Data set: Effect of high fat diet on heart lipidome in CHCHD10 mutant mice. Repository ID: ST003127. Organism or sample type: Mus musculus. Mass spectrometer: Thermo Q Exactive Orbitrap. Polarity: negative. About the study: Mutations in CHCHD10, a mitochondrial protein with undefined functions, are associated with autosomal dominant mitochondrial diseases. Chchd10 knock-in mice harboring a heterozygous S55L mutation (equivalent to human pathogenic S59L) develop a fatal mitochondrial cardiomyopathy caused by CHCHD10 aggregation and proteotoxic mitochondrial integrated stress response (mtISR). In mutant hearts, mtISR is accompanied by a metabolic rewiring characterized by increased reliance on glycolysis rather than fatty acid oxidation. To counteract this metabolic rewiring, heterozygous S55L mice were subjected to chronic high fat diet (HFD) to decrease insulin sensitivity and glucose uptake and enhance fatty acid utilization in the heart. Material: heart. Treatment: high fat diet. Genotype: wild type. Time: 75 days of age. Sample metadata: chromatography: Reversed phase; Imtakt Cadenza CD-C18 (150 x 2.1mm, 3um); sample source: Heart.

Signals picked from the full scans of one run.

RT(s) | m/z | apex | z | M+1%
1354 | 236.1054 | 1.3e5 | - | -
1354 | 581.5262 | 1.2e5 | - | -
1354 | 1572.9992 | 1.1e5 | - | -
1354 | 1483.9613 | 1.0e5 | - | -
1355 | 735.4794 | 1.4e5 | 2 | 138
1356 | 759.7596 | 1.9e5 | 1 | 40
1356 | 1451.4233 | 1.7e5 | - | -
1356 | 1547.8880 | 1.4e5 | - | -
1356 | 1479.9494 | 1.1e5 | - | -
1357 | 1432.9372 | 2.0e5 | - | -
1357 | 362.1191 | 1.8e5 | - | -
1357 | 1485.9124 | 1.6e5 | 1 | 86
1357 | 1350.8424 | 1.3e5 | - | -
1357 | 297.2429 | 1.1e5 | - | -
1357 | 361.7421 | 5.5e4 | - | -
1357 | 747.5476 | 4.8e4 | - | -
1358 | 1450.2127 | 2.9e5 | - | -
1358 | 1448.2583 | 2.7e5 | - | -
1358 | 790.5397 | 2.1e5 | - | -
1358 | 1390.8816 | 1.2e5 | - | -
1358 | 361.8725 | 1.1e5 | 2 | 58
1358 | 665.6218 | 1.0e5 | - | -
1358 | 1531.9197 | 8.0e4 | - | -
1360 | 215.0099 | 2.1e5 | - | -
1360 | 1546.8791 | 1.5e5 | - | -
1360 | 1447.5581 | 1.5e5 | - | -
1360 | 878.5903 | 9.2e4 | - | -
1361 | 849.4688 | 1.6e5 | - | -
1361 | 365.2236 | 3.8e4 | - | -
1362 | 748.4851 | 2.4e5 | 2 | 101
1362 | 761.4939 | 1.0e5 | 2 | 70
1363 | 720.6515 | 1.4e5 | - | -
1363 | 1532.9368 | 8.1e4 | - | -
1363 | 1395.8576 | 6.8e4 | - | -
1364 | 473.2822 | 1.9e5 | - | -
1364 | 695.4658 | 1.3e5 | - | -
1364 | 481.3319 | 1.2e5 | - | -
1364 | 832.8215 | 8.7e4 | - | -
1364 | 368.4979 | 8.2e4 | - | -
1364 | 726.6617 | 7.3e4 | - | -
1364 | 368.7486 | 7.3e4 | - | -
1365 | 1461.9786 | 3.2e5 | 1 | 98
1365 | 684.6064 | 1.9e5 | 1 | 63
1365 | 648.6270 | 1.6e5 | - | -
1365 | 857.4735 | 1.0e5 | - | -
1365 | 678.6406 | 8.8e4 | - | -
1365 | 698.6125 | 7.9e4 | - | -
1365 | 1419.9274 | 7.6e4 | - | -
1365 | 683.6383 | 6.7e4 | - | -
1366 | 293.1762 | 5.0e5 | 1 | 21
1366 | 652.6246 | 1.8e5 | 1 | 48
1366 | 854.5912 | 5.4e4 | - | -
1368 | 1013.7781 | 1.9e5 | 1 | 80
1368 | 1550.0015 | 1.7e5 | 1 | 76
1368 | 1040.7998 | 1.1e5 | - | -
1368 | 299.2585 | 6.9e4 | - | -
1368 | 474.2853 | 6.7e4 | - | -
1368 | 482.3351 | 5.1e4 | - | -
1369 | 1488.9320 | 8.6e4 | 1 | 78
1370 | 1039.7936 | 8.0e4 | - | -
1370 | 821.5645 | 7.3e4 | 1 | 51
1370 | 1449.5209 | 7.1e4 | - | -
1370 | 1452.3956 | 6.4e4 | - | -
1371 | 1450.8338 | 4.0e5 | 3 | 143
1371 | 1451.1321 | 3.9e5 | 1 | 49
1371 | 362.7489 | 2.7e5 | - | -
1371 | 1449.7351 | 2.6e5 | - | -
1371 | 1451.8335 | 2.4e5 | 3 | 137
1371 | 695.9952 | 1.8e5 | - | -
1371 | 1452.2281 | 1.2e5 | - | -
1371 | 1266.9852 | 1.1e5 | - | -
1371 | 363.0000 | 1.0e5 | - | -
1371 | 362.6227 | 7.3e4 | - | -
1371 | 365.7270 | 6.0e4 | - | -
1371 | 775.5548 | 4.0e4 | - | -
1371 | 367.2637 | 3.8e4 | - | -
1372 | 1481.9797 | 4.3e5 | 1 | 74
1372 | 1477.1926 | 2.3e5 | - | -
1372 | 801.8065 | 1.9e5 | 1 | 81
1372 | 369.0010 | 1.2e5 | - | -
1372 | 1434.9628 | 1.1e5 | - | -
1372 | 459.3266 | 1.1e5 | - | -
1372 | 221.1547 | 1.1e5 | - | -
1372 | 369.2523 | 9.8e4 | - | -
1372 | 1548.8946 | 7.0e4 | - | -
1373 | 407.2815 | 7.7e4 | - | -
1373 | 1448.5195 | 7.0e4 | - | -
1373 | 917.8913 | 6.7e4 | 1 | 83
1373 | 632.9364 | 6.4e4 | - | -
1375 | 833.4723 | 2.6e5 | 1 | 46
1375 | 1065.9960 | 5.3e4 | - | -
1375 | 582.5294 | 4.7e4 | - | -
1376 | 708.6513 | 3.3e5 | 1 | 59
1376 | 697.6547 | 2.8e5 | 1 | 24
1376 | 696.9920 | 6.9e4 | - | -
1376 | 1549.9049 | 6.4e4 | - | -
1376 | 725.6425 | 6.0e4 | - | -
1376 | 707.0498 | 4.2e4 | - | -
1377 | 1438.9845 | 3.0e5 | - | -
1377 | 1552.0172 | 7.2e4 | 1 | 95
